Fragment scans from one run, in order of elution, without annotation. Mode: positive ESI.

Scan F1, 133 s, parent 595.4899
279.2234:15 401.1983:55 401.3196:17 405.3732:44 453.1828:16 463.3737:31 497.0731:18 498.0746:87 535.1820:87 559.4681:100 560.4767:61 577.4760:77 578.4719:25 595.4988:49

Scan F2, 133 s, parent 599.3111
69.0465:13 119.0858:17 133.0655:4 219.1706:5 263.1270:6 307.1169:5 397.1977:6 411.1886:5 531.2729:83 599.3099:100

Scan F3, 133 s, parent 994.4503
377.0912:19 433.1537:31 489.2149:100 506.2420:36 865.2977:11 921.3644:8 977.4293:13 994.4516:54

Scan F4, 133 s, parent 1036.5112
397.2013:6 531.2737:100 547.2696:4 548.2987:44 1036.5090:35

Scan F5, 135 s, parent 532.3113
119.0861:100 120.0896:36 133.0641:17 134.0690:6 263.1271:7 264.1300:6 307.1176:8 308.1223:6 397.1991:6 398.2036:19 411.1756:5 412.1814:13 473.2594:7

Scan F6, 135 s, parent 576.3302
119.0865:19 133.0639:5 263.1260:7 307.1190:3 377.0822:2 397.1996:8 411.1775:3 516.1950:3 531.2709:48 558.4703:3 559.2900:5 559.3068:2 576.3307:100

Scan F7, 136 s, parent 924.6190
195.1218:36 377.3252:70 394.3528:100 531.2719:5 546.3497:6 924.6180:14

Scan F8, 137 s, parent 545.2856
59.0635:6 59.0688:4 184.0717:3 295.2012:4 353.1917:6 364.9219:4 485.1098:3 485.2249:7 485.2995:7 487.2416:15 504.1982:21 527.4113:9 543.6813:7 545.2856:100

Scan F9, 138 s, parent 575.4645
119.0861:4 256.9606:5 277.2135:5 279.2259:8 323.2657:4 323.2785:10 339.3185:4 411.1738:11 471.1891:4 515.1768:4 540.2889:6 557.4616:29 558.3039:9 575.4676:100

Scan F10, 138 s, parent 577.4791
119.0853:3 165.1327:3 375.3660:4 391.3561:6 397.1386:4 397.2028:3 455.2074:3 457.1955:16 475.2077:5 517.2285:4 523.4443:3 532.2792:11 559.4789:30 577.4822:100

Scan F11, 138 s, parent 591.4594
59.0634:19 60.0646:2 311.2143:1 339.2497:9 355.2847:4 472.3096:1 531.1572:1 531.3761:3 533.3497:9 556.4462:2 574.4603:2 589.4415:1 589.5842:1 591.4538:100

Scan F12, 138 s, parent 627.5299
59.0646:13 104.1101:9 371.2134:9 371.2415:9 487.2726:7 546.3468:7 554.2636:6 567.3023:6 574.4542:7 579.5574:6 592.4741:20 610.2396:15 610.4675:9 627.5341:100

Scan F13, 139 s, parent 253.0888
59.0628:33 116.9684:73 134.9790:7 195.0357:100 253.0898:12

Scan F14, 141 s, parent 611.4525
279.2297:27 280.2334:23 295.1949:46 313.2062:31 390.3472:9 403.3569:9 404.3652:8 524.3709:59 551.3702:10 551.4373:47 558.4544:41 576.4689:100 594.4805:71 611.4536:34

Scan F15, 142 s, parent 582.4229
184.0742:14 506.3595:10 524.3701:100 582.4246:10

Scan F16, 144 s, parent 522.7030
104.1075:26 125.0009:14 184.0728:100 341.3076:6 459.2246:16 468.3876:22 469.4089:9 486.4016:11 487.4196:10 500.7888:6 504.3466:25 504.4078:26 505.4075:25 506.3517:11

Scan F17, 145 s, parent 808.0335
487.2821:19 546.3521:100 808.0336:21

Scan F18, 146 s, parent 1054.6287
524.3710:100 1054.6376:11

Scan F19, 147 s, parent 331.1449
91.0570:6 147.0809:7 149.0251:5 150.0252:7 205.1007:11 220.1247:92 234.1366:7 235.1463:70 236.1165:11 237.1642:8 251.1415:10 299.1235:7 314.1508:13 331.1463:100

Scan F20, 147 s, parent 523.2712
59.0631:20 104.1059:1 184.0732:3 235.1483:5 331.1501:5 403.2114:27 421.2321:3 463.2211:4 481.2212:1 505.3487:1 505.4216:3 523.2701:100

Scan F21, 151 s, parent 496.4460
89.0615:17 133.0866:28 177.1127:15 239.1493:4 283.1760:100 479.3940:32

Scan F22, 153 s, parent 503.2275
147.0195:9 241.0629:6 321.0289:49 321.2167:13 322.2156:8 339.2163:5 377.0923:100 433.1555:36 447.1688:5 485.3440:4 501.3588:6 503.2296:50

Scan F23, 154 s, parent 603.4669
321.2086:89 323.2768:5 339.2170:22 339.2329:4 413.1800:4 483.2022:16 542.2191:5 543.2294:11 603.4673:100

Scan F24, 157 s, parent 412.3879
59.0644:100 133.0693:35 134.0658:16 217.0184:54 218.0215:52 232.9836:29 376.3269:26 377.3461:33 394.3891:27 395.3474:61

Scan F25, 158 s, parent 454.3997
89.0603:6 133.0848:7 134.0916:6 135.0932:4 149.0237:5 177.1138:3 239.1496:34 240.1521:40 241.1551:39 336.1870:6 394.2742:3 419.3544:6 437.3709:49 454.3996:100

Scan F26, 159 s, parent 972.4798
581.2410:19 637.3024:100 654.3300:41 972.4800:23

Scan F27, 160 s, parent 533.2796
119.0865:40 120.0892:20 121.0935:4 133.0651:6 134.0679:4 135.0742:4 237.1567:3 264.1344:4 265.1342:3 307.1096:4 398.2035:6 399.2133:5 412.1863:3 533.2808:100

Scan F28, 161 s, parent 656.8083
526.1834:5 527.1842:11 581.2421:7 582.2462:12 583.2489:46 637.3051:18 639.3119:100 656.8082:5

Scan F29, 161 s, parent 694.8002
525.1824:4 579.5347:100 581.2478:20 634.4581:5 637.3043:32 656.2792:14 677.3992:4 686.2871:13 694.8031:29

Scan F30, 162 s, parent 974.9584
581.2425:13 637.3045:100 638.3093:20 639.3120:13 640.3086:8 654.3323:18 659.2868:65 974.9597:58

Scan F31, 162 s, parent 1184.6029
397.1990:6 531.2739:100 548.3013:13 637.3037:6 1184.5995:36

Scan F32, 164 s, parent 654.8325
337.0241:11 393.0867:11 469.1176:7 525.1794:30 581.2409:87 582.2468:8 637.3031:100 638.3120:20

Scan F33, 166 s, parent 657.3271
527.1844:4 528.1885:5 581.2390:8 582.2444:4 583.2466:11 584.2501:32 637.3049:14 638.3076:9 639.3112:10 640.3126:100 657.3349:25

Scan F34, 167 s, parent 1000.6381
151.0966:40 347.3159:47 364.3421:100 637.2993:5 1000.6406:43

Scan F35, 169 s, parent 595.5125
279.2336:11 319.1957:9 401.1936:9 403.3530:5 405.3696:5 406.3744:4 524.4518:12 535.3618:13 535.3926:5 542.4499:9 559.4673:21 560.4695:100 577.4805:36 578.4840:45

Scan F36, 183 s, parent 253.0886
59.0632:39 116.9688:78 134.9782:6 195.0365:100 253.0895:15

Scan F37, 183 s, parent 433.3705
147.1216:34 223.0559:100 238.9977:25 244.9951:38 271.2112:47 279.1141:60 321.0119:22 321.0284:29 335.1815:56 373.2343:78 377.1007:71 415.3540:25 416.2231:58 433.3680:34

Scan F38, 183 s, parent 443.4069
83.0875:10 95.0917:8 262.9246:9 265.2517:11 283.2577:12 296.9615:12 323.2299:38 338.9483:8 339.0016:19 357.0109:11 383.2462:14 407.3859:100 425.4004:33 443.4074:10

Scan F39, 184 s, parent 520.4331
137.1345:10 184.0706:18 279.2240:21 309.2747:24 377.3071:7 379.2850:12 391.2752:8 449.3789:14 467.3843:53 485.3923:30 485.4111:18 503.2987:29 503.4077:100 520.4281:89

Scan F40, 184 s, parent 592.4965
59.0632:9 279.2336:9 403.3553:7 433.1547:8 521.4310:11 531.2719:5 539.4447:22 557.4520:76 575.4657:100 592.4936:15

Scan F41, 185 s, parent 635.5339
59.0632:19 250.1768:5 337.2054:8 353.1951:4 355.2146:41 373.2245:16 553.2573:100 618.1851:11 618.4350:10 635.5268:83

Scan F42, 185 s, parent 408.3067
178.1223:10 192.1510:7 195.1213:20 221.1768:71 222.1839:9 236.1656:6 249.1663:9 250.1785:85 266.1737:52 362.3066:41 391.3398:14 406.2814:7 406.2973:15 408.3087:100

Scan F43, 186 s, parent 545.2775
165.0313:5 183.0416:12 229.0035:36 379.1068:11 435.1709:100 545.2816:34

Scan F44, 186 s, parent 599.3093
59.0622:8 69.0471:14 69.0531:4 119.0862:16 195.0405:8 299.2571:7 364.1867:6 397.1979:15 531.2743:100 539.2995:8 564.4893:15 581.4999:10 599.3106:86

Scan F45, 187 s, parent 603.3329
59.0630:12 195.0267:1 195.0400:2 217.0213:2 221.1752:1 321.2474:2 323.2603:1 323.2810:5 435.1765:13 435.2184:4 483.2256:2 543.3630:5 561.4067:4 603.3301:100

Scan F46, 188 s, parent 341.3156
59.0628:100 98.9766:8 152.0613:11 158.9975:5 220.9399:6 229.0389:13 233.0432:7 281.0440:7 281.2416:19 323.2244:9 323.9962:7

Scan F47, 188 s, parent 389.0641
116.9684:29 134.9778:4 195.0356:100 371.0525:22 389.0640:7

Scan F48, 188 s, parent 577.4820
195.0390:5 279.2367:8 405.3636:5 419.4092:6 456.9435:5 463.3880:5 517.2554:14 517.3522:15 532.2427:4 532.2770:12 535.3568:4 541.4644:19 559.4701:85 577.4803:100

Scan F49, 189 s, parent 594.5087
279.2337:6 391.3538:6 405.3719:12 477.3901:7 523.4440:11 541.4566:11 559.4705:100 577.4804:60 594.5038:15

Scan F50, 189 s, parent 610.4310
151.0756:31 417.3716:69 441.3733:6 482.3718:12 557.3829:21 593.4033:5 610.4291:100

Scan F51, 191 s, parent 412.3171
89.0610:6 217.0177:100 218.0196:94 232.9841:7 275.2563:86 293.0062:13 310.9737:8 330.2419:12 351.3183:14 352.3141:58 377.3469:7 395.2834:12 395.3000:17 395.3444:8

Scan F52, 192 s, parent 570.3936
371.2282:23 377.3411:100 401.3441:6 419.3693:7 424.2795:6 443.3498:6 499.4493:14 517.3546:17 517.4598:18 535.4484:6 535.4706:15 535.4875:7 553.3635:20 553.4785:12

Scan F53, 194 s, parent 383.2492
323.2253:100 341.2360:38 383.2520:26

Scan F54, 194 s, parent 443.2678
309.2106:26 323.2266:100 327.2187:9 341.2366:34 383.2463:24 401.2562:5 443.2683:27

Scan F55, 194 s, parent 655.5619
526.1846:7 581.2414:5 582.2418:34 638.3049:100 655.5616:20

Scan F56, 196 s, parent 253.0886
59.0635:39 116.9687:65 134.9776:7 195.0366:100 253.0886:12

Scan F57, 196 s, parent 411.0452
217.0180:100 351.3065:23 411.0491:15

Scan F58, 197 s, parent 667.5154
309.2112:14 323.2258:36 327.2235:7 341.2363:14 359.2434:2 383.2486:7 607.4945:37 625.5024:5 626.0964:2 667.5155:100

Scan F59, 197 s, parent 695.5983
351.3089:100 580.5361:13 635.4517:4 695.6006:25

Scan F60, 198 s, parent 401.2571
59.0642:11 231.0725:11 289.0702:25 296.9677:38 323.2267:100 341.2454:34 384.2182:7 401.2609:15

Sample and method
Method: positive ion mode
Run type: pooled QC
Data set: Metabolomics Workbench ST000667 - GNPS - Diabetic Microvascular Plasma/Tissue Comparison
